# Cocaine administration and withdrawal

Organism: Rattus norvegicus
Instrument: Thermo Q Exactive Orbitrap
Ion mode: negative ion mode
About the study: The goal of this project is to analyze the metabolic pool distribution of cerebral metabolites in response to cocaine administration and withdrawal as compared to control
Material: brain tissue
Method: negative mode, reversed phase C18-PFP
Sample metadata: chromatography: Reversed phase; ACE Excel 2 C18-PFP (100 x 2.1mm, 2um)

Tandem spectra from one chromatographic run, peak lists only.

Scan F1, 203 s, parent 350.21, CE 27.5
| m/z | rel. int. |
|---|---|
| 263.07 | 100 |
| 245.15 | 20 |
| 211.21 | 11 |
| 332.14 | 4 |

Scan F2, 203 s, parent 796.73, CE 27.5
| m/z | rel. int. |
|---|---|
| 784.72 | 100 |
| 752.36 | 78 |
| 779.21 | 27 |
| 785.45 | 19 |
| 753.26 | 10 |
| 746.42 | 4 |
| 772.74 | 3 |
| 709.67 | 3 |

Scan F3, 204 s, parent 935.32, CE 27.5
| m/z | rel. int. |
|---|---|
| 637.19 | 100 |
| 539.29 | 92 |
| 925.98 | 62 |
| 619.18 | 51 |
| 917.21 | 51 |
| 638.22 | 35 |
| 540.25 | 28 |
| 918.28 | 21 |
| 620.36 | 18 |
| 904.72 | 8 |
| 557.41 | 8 |
| 925.05 | 5 |
| 903.81 | 5 |
| 621.31 | 5 |
| 822.43 | 5 |
| 863.50 | 3 |
| 639.29 | 3 |
| 558.33 | 3 |
| 541.36 | 3 |
| 857.64 | 3 |
| 858.33 | 2 |
| 859.14 | 2 |
| 729.36 | 2 |
| 601.27 | 2 |

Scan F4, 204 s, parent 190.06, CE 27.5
| m/z | rel. int. |
|---|---|
| 146.95 | 100 |
| 190.03 | 34 |
| 175.02 | 12 |
| 148.05 | 10 |
| 175.98 | 2 |

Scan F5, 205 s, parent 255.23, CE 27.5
| m/z | rel. int. |
|---|---|
| 237.11 | 100 |
| 193.05 | 86 |
| 238.25 | 17 |
| 194.18 | 12 |
| 154.01 | 8 |
| 211.06 | 4 |
| 255.12 | 4 |
| 210.11 | 3 |

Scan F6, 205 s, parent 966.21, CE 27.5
| m/z | rel. int. |
|---|---|
| 699.14 | 100 |
| 944.26 | 51 |
| 539.31 | 49 |
| 888.49 | 45 |
| 601.10 | 43 |
| 935.49 | 41 |
| 948.04 | 41 |
| 866.64 | 38 |
| 700.21 | 33 |
| 701.22 | 33 |
| 637.45 | 32 |
| 950.32 | 31 |
| 949.16 | 31 |
| 619.39 | 29 |
| 956.20 | 27 |
| 636.81 | 25 |
| 905.80 | 24 |
| 855.89 | 22 |
| 602.05 | 20 |
| 933.58 | 20 |
| 957.09 | 20 |
| 822.65 | 19 |
| 926.31 | 19 |
| 863.03 | 18 |
| 943.16 | 18 |
| 952.12 | 18 |
| 696.70 | 16 |
| 936.53 | 16 |
| 921.41 | 15 |
| 927.27 | 15 |
| 889.79 | 15 |
| 946.82 | 15 |
| 692.93 | 14 |
| 540.55 | 13 |
| 945.36 | 13 |
| 691.66 | 13 |

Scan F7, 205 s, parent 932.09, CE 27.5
| m/z | rel. int. |
|---|---|
| 914.16 | 100 |
| 914.93 | 41 |
| 909.98 | 16 |
| 820.40 | 15 |
| 922.92 | 11 |
| 901.27 | 8 |
| 915.56 | 8 |
| 810.33 | 6 |
| 821.82 | 5 |
| 821.11 | 4 |
| 912.59 | 4 |
| 739.40 | 4 |
| 908.88 | 4 |
| 758.52 | 4 |
| 859.30 | 4 |
| 900.28 | 3 |
| 899.41 | 3 |
| 870.28 | 3 |
| 886.12 | 3 |
| 760.36 | 3 |
| 757.82 | 3 |
| 887.44 | 3 |
| 849.63 | 2 |

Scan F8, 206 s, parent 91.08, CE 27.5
| m/z | rel. int. |
|---|---|
| 91.00 | 100 |
| 70.89 | 8 |
| 59.02 | 7 |
| 88.95 | 3 |

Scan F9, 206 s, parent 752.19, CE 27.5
| m/z | rel. int. |
|---|---|
| 641.27 | 100 |
| 641.89 | 50 |
| 736.44 | 6 |
| 732.01 | 6 |
| 741.17 | 6 |
| 737.11 | 3 |
| 732.86 | 3 |
| 741.91 | 3 |
| 632.35 | 3 |

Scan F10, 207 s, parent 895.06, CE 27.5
| m/z | rel. int. |
|---|---|
| 880.11 | 100 |
| 871.20 | 95 |
| 865.06 | 89 |
| 850.14 | 25 |
| 856.17 | 25 |
| 862.25 | 7 |
| 876.86 | 7 |
| 877.57 | 6 |
| 841.63 | 5 |
| 835.12 | 4 |
| 872.88 | 4 |
| 840.92 | 3 |
| 865.94 | 3 |
| 881.05 | 3 |
| 856.96 | 3 |
| 796.24 | 3 |
| 787.38 | 2 |

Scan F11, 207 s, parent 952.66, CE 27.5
| m/z | rel. int. |
|---|---|
| 937.08 | 100 |
| 928.14 | 99 |
| 922.65 | 63 |
| 921.86 | 42 |
| 929.02 | 31 |
| 913.26 | 27 |
| 907.04 | 16 |
| 938.00 | 11 |
| 907.80 | 10 |
| 919.75 | 8 |
| 914.05 | 7 |
| 934.54 | 7 |
| 898.32 | 6 |
| 933.93 | 6 |
| 844.62 | 5 |
| 918.88 | 4 |
| 892.54 | 4 |
| 923.64 | 3 |

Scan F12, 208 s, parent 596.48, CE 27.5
| m/z | rel. int. |
|---|---|
| 576.56 | 100 |
| 586.39 | 37 |
| 580.56 | 29 |
| 566.61 | 16 |
| 570.56 | 9 |

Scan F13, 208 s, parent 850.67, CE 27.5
| m/z | rel. int. |
|---|---|
| 739.40 | 100 |
| 740.03 | 93 |
| 627.36 | 4 |
| 730.56 | 2 |

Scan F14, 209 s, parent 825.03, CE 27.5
| m/z | rel. int. |
|---|---|
| 765.03 | 100 |
| 769.36 | 32 |
| 717.13 | 31 |
| 770.15 | 27 |
| 765.92 | 23 |
| 811.54 | 20 |
| 717.84 | 13 |
| 760.41 | 11 |
| 812.64 | 10 |
| 713.28 | 10 |
| 714.21 | 10 |
| 725.90 | 8 |
| 761.02 | 8 |
| 708.49 | 7 |
| 805.50 | 7 |
| 808.52 | 5 |
| 718.47 | 4 |
| 719.23 | 4 |
| 795.23 | 3 |
| 804.55 | 3 |
| 702.58 | 3 |
| 815.74 | 3 |
| 709.34 | 3 |
| 793.33 | 3 |
| 610.12 | 3 |
| 789.91 | 3 |
| 797.31 | 3 |
| 755.87 | 3 |

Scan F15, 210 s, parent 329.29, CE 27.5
| m/z | rel. int. |
|---|---|
| 271.17 | 100 |
| 311.13 | 33 |
| 272.18 | 18 |
| 312.25 | 8 |
| 253.19 | 5 |
| 285.23 | 4 |
| 254.08 | 4 |
| 267.28 | 3 |

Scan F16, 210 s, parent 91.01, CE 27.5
| m/z | rel. int. |
|---|---|
| 90.95 | 100 |
| 58.99 | 5 |
| 71.00 | 5 |
| 89.01 | 3 |

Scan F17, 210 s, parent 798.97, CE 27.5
| m/z | rel. int. |
|---|---|
| 765.29 | 100 |
| 739.01 | 32 |
| 783.41 | 22 |
| 743.56 | 14 |
| 710.33 | 13 |
| 760.63 | 10 |
| 708.30 | 9 |
| 766.33 | 8 |
| 734.71 | 8 |
| 728.33 | 7 |
| 775.50 | 7 |
| 767.56 | 6 |
| 787.17 | 5 |
| 776.40 | 5 |
| 709.39 | 4 |
| 541.43 | 4 |
| 780.14 | 4 |
| 680.33 | 4 |
| 693.74 | 3 |
| 688.69 | 3 |
| 681.06 | 3 |
| 779.49 | 3 |
| 507.28 | 3 |
| 660.35 | 3 |
| 686.42 | 3 |
| 778.80 | 2 |
| 661.04 | 2 |
| 518.62 | 2 |
| 501.20 | 2 |
| 545.37 | 2 |
| 784.23 | 2 |

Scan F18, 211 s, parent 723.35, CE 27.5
| m/z | rel. int. |
|---|---|
| 707.87 | 100 |
| 703.33 | 14 |
| 712.17 | 9 |
| 697.04 | 6 |
| 689.18 | 5 |
| 711.07 | 4 |
| 709.01 | 3 |
| 667.12 | 2 |
| 704.10 | 2 |
| 707.21 | 2 |
| 710.03 | 2 |

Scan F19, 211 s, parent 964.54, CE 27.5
| m/z | rel. int. |
|---|---|
| 944.02 | 100 |
| 949.60 | 33 |
| 950.26 | 21 |
| 937.92 | 13 |
| 717.03 | 7 |
| 952.89 | 7 |
| 952.28 | 5 |
| 938.60 | 5 |
| 946.79 | 3 |
| 708.11 | 2 |
| 947.84 | 2 |

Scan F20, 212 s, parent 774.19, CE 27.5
| m/z | rel. int. |
|---|---|
| 758.66 | 100 |
| 754.36 | 18 |
| 762.97 | 7 |
| 717.08 | 5 |
| 758.05 | 5 |
| 760.57 | 4 |
| 753.72 | 3 |
| 725.83 | 3 |
| 726.55 | 2 |
| 759.69 | 2 |

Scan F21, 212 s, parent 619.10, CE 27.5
| m/z | rel. int. |
|---|---|
| 606.70 | 100 |
| 603.28 | 19 |
| 483.88 | 9 |
| 610.09 | 8 |
| 477.84 | 7 |
| 541.63 | 2 |

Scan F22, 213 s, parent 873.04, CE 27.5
| m/z | rel. int. |
|---|---|
| 860.70 | 100 |
| 828.70 | 72 |
| 861.34 | 63 |
| 855.57 | 34 |
| 828.03 | 33 |
| 854.85 | 31 |
| 779.89 | 5 |
| 823.22 | 4 |
| 863.12 | 4 |
| 834.55 | 3 |
| 842.21 | 3 |
| 846.09 | 3 |
| 852.15 | 3 |
| 829.71 | 3 |
| 848.40 | 3 |
| 786.24 | 2 |
| 792.39 | 2 |
| 862.16 | 2 |
| 841.24 | 2 |

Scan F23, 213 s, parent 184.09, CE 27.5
| m/z | rel. int. |
|---|---|
| 88.92 | 100 |
| 139.07 | 86 |
| 165.08 | 77 |
| 141.03 | 27 |
| 155.12 | 17 |
| 138.44 | 15 |
| 140.06 | 14 |
| 101.02 | 12 |
| 141.99 | 11 |
| 97.07 | 10 |
| 137.01 | 10 |
| 111.04 | 9 |
| 166.19 | 8 |
| 108.99 | 7 |
| 123.03 | 6 |
| 69.12 | 6 |
| 93.11 | 4 |
| 56.83 | 4 |
| 83.20 | 4 |
| 153.15 | 4 |
| 103.07 | 4 |
| 102.01 | 3 |
| 125.02 | 3 |
| 92.07 | 3 |
| 146.98 | 3 |
| 154.10 | 3 |
| 134.97 | 2 |
| 168.24 | 2 |
| 98.84 | 2 |

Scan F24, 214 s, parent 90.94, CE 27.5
| m/z | rel. int. |
|---|---|
| 90.93 | 100 |
| 71.05 | 7 |
| 58.92 | 4 |
| 89.06 | 3 |

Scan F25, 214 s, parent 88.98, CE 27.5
| m/z | rel. int. |
|---|---|
| 88.89 | 100 |

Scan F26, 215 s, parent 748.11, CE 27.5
| m/z | rel. int. |
|---|---|
| 714.52 | 100 |
| 703.51 | 79 |
| 732.52 | 73 |
| 736.97 | 29 |
| 709.98 | 19 |
| 689.02 | 17 |
| 731.86 | 10 |
| 713.92 | 9 |
| 710.97 | 9 |
| 667.53 | 8 |
| 692.75 | 8 |
| 516.84 | 8 |
| 721.55 | 6 |
| 708.74 | 6 |
| 699.06 | 5 |
| 727.79 | 4 |
| 692.13 | 3 |
| 689.87 | 3 |
| 666.84 | 3 |
| 506.76 | 3 |
| 728.84 | 2 |

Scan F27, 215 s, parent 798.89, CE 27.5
| m/z | rel. int. |
|---|---|
| 765.40 | 100 |
| 754.33 | 69 |
| 783.32 | 29 |
| 760.89 | 11 |
| 787.90 | 9 |
| 775.73 | 7 |
| 787.27 | 4 |
| 767.00 | 4 |
| 755.36 | 4 |
| 761.58 | 3 |
| 776.62 | 3 |
| 708.47 | 3 |
| 516.81 | 3 |
| 750.11 | 3 |
| 778.95 | 2 |
| 781.37 | 2 |

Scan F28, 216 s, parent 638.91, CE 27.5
| m/z | rel. int. |
|---|---|
| 603.19 | 100 |
| 626.36 | 47 |
| 516.91 | 35 |
| 629.88 | 31 |
| 611.96 | 29 |
| 627.11 | 11 |
| 622.54 | 7 |
| 510.79 | 5 |
| 517.60 | 5 |
| 526.76 | 5 |
| 604.28 | 5 |
| 506.74 | 4 |
| 608.71 | 4 |
| 599.36 | 3 |
| 606.83 | 3 |
| 623.36 | 3 |
| 617.72 | 3 |
| 462.02 | 2 |
| 472.27 | 2 |
| 594.47 | 2 |
| 600.09 | 2 |
| 507.50 | 2 |

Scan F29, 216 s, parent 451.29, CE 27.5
| m/z | rel. int. |
|---|---|
| 225.10 | 100 |
| 433.27 | 48 |
| 434.43 | 15 |
| 367.22 | 13 |
| 226.16 | 11 |
| 333.28 | 4 |
| 368.31 | 4 |
| 351.15 | 3 |

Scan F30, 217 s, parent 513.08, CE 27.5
| m/z | rel. int. |
|---|---|
| 451.43 | 100 |
| 495.33 | 15 |
| 468.27 | 11 |
| 469.35 | 9 |
| 494.29 | 8 |
| 496.38 | 5 |
| 450.77 | 4 |
| 408.23 | 4 |
| 482.96 | 4 |
| 502.61 | 4 |
| 439.78 | 3 |
| 481.13 | 3 |
| 491.82 | 3 |
| 423.78 | 2 |
| 470.29 | 2 |
| 433.38 | 2 |
| 424.40 | 2 |
| 426.20 | 2 |
| 418.83 | 2 |
| 477.83 | 2 |
| 239.78 | 2 |
| 429.24 | 2 |
| 449.24 | 2 |
| 478.49 | 2 |

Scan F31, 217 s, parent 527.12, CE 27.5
| m/z | rel. int. |
|---|---|
| 451.37 | 100 |
| 482.38 | 17 |
| 510.11 | 11 |
| 281.18 | 9 |
| 414.37 | 9 |
| 399.50 | 9 |
| 509.10 | 8 |
| 236.13 | 5 |
| 484.32 | 5 |
| 359.22 | 5 |
| 423.25 | 4 |
| 383.39 | 3 |
| 433.18 | 3 |
| 481.31 | 3 |
| 498.84 | 3 |
| 408.94 | 3 |
| 358.34 | 3 |
| 496.48 | 3 |
| 376.37 | 3 |
| 361.00 | 2 |
| 411.34 | 2 |
| 508.03 | 2 |
| 328.23 | 2 |
| 382.24 | 2 |

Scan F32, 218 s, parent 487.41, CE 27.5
| m/z | rel. int. |
|---|---|
| 451.37 | 100 |
| 412.24 | 99 |
| 469.27 | 27 |
| 368.15 | 26 |
| 452.43 | 25 |
| 413.30 | 25 |
| 470.19 | 24 |
| 468.24 | 21 |
| 443.30 | 16 |
| 425.28 | 14 |
| 444.48 | 13 |
| 442.33 | 12 |
| 454.85 | 11 |
| 411.42 | 9 |
| 355.73 | 9 |
| 324.21 | 8 |
| 300.29 | 6 |
| 274.01 | 6 |
| 392.37 | 5 |
| 356.38 | 4 |
| 351.21 | 4 |
| 206.14 | 4 |
| 363.70 | 4 |
| 352.35 | 4 |
| 414.32 | 3 |
| 354.17 | 3 |
| 427.09 | 3 |
| 456.17 | 3 |
| 405.96 | 3 |
| 275.38 | 3 |
| 381.58 | 3 |
| 440.28 | 3 |
| 328.55 | 3 |
| 384.23 | 2 |
| 429.13 | 2 |
| 297.30 | 2 |

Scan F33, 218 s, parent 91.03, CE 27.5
| m/z | rel. int. |
|---|---|
| 90.97 | 100 |
| 59.00 | 7 |
| 71.01 | 7 |
| 88.97 | 3 |

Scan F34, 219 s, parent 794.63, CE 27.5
| m/z | rel. int. |
|---|---|
| 785.70 | 100 |
| 776.66 | 16 |
| 786.53 | 8 |
| 777.44 | 6 |
| 742.39 | 6 |
| 717.25 | 4 |
| 763.49 | 3 |
| 648.70 | 2 |
| 743.44 | 2 |
| 740.61 | 2 |

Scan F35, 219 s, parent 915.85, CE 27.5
| m/z | rel. int. |
|---|---|
| 906.69 | 100 |
| 907.67 | 23 |
| 898.27 | 6 |
| 871.32 | 4 |
| 897.56 | 3 |
| 872.50 | 3 |
| 894.20 | 3 |
| 847.10 | 2 |

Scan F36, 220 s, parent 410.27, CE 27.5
| m/z | rel. int. |
|---|---|
| 392.22 | 100 |
| 263.08 | 56 |
| 281.19 | 54 |
| 127.93 | 25 |
| 393.25 | 19 |
| 219.11 | 11 |
| 264.12 | 8 |
| 282.01 | 7 |
| 366.15 | 5 |
| 367.07 | 5 |
| 348.13 | 5 |
| 329.03 | 3 |
| 390.96 | 2 |
| 374.33 | 2 |

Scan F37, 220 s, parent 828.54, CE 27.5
| m/z | rel. int. |
|---|---|
| 768.55 | 100 |
| 717.01 | 59 |
| 773.13 | 27 |
| 810.78 | 21 |
| 814.91 | 18 |
| 811.72 | 15 |
| 769.47 | 14 |
| 764.61 | 14 |
| 708.23 | 13 |
| 763.83 | 12 |
| 726.27 | 11 |
| 718.03 | 8 |
| 816.21 | 7 |
| 709.06 | 7 |
| 773.94 | 5 |
| 714.47 | 5 |
| 720.65 | 5 |
| 759.99 | 5 |
| 613.74 | 4 |
| 818.48 | 4 |
| 473.79 | 4 |
| 542.99 | 4 |
| 727.20 | 4 |
| 819.71 | 4 |
| 550.88 | 4 |
| 567.21 | 3 |
| 784.38 | 3 |
| 789.07 | 3 |
| 701.84 | 3 |
| 567.93 | 3 |
| 795.85 | 3 |
| 791.92 | 3 |
| 615.36 | 2 |
| 807.84 | 2 |
| 816.86 | 2 |
| 660.23 | 2 |

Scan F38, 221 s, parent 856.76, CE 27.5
| m/z | rel. int. |
|---|---|
| 797.02 | 100 |
| 801.44 | 31 |
| 792.80 | 29 |
| 717.19 | 11 |
| 798.17 | 5 |
| 793.56 | 5 |
| 746.39 | 3 |
| 839.72 | 3 |
| 717.99 | 3 |
| 844.77 | 2 |
| 843.36 | 2 |
| 828.02 | 2 |
| 702.35 | 2 |

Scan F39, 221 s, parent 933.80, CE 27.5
| m/z | rel. int. |
|---|---|
| 710.10 | 100 |
| 711.04 | 23 |
| 924.75 | 15 |
| 681.43 | 15 |
| 682.17 | 14 |
| 701.02 | 11 |
| 708.98 | 10 |
| 833.60 | 10 |
| 767.57 | 7 |
| 646.16 | 6 |
| 758.78 | 6 |
| 591.34 | 5 |
| 637.28 | 4 |
| 674.62 | 4 |
| 903.58 | 3 |
| 925.52 | 3 |
| 902.65 | 3 |
| 856.18 | 2 |
| 916.81 | 2 |
| 915.86 | 2 |
| 592.24 | 2 |
| 672.67 | 2 |
| 840.67 | 2 |

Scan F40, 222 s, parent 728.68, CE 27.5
| m/z | rel. int. |
|---|---|
| 704.17 | 100 |
| 713.85 | 96 |
| 711.66 | 92 |
| 718.54 | 84 |
| 698.13 | 73 |
| 707.82 | 70 |
| 714.49 | 67 |
| 688.17 | 54 |
| 712.72 | 38 |
| 706.86 | 36 |
| 708.55 | 22 |
| 703.33 | 18 |
| 705.29 | 17 |
| 696.57 | 16 |
| 659.76 | 16 |
| 688.98 | 16 |
| 702.38 | 15 |
| 716.58 | 14 |
| 691.73 | 11 |
| 684.35 | 11 |
| 710.65 | 10 |
| 709.26 | 8 |
| 701.06 | 8 |
| 669.74 | 8 |
| 674.36 | 8 |
| 468.71 | 7 |
| 650.24 | 7 |
| 699.29 | 6 |
| 694.32 | 6 |
| 626.22 | 6 |
| 717.57 | 6 |
| 692.60 | 5 |
| 429.77 | 5 |
| 582.33 | 4 |
| 715.44 | 4 |
| 660.59 | 4 |
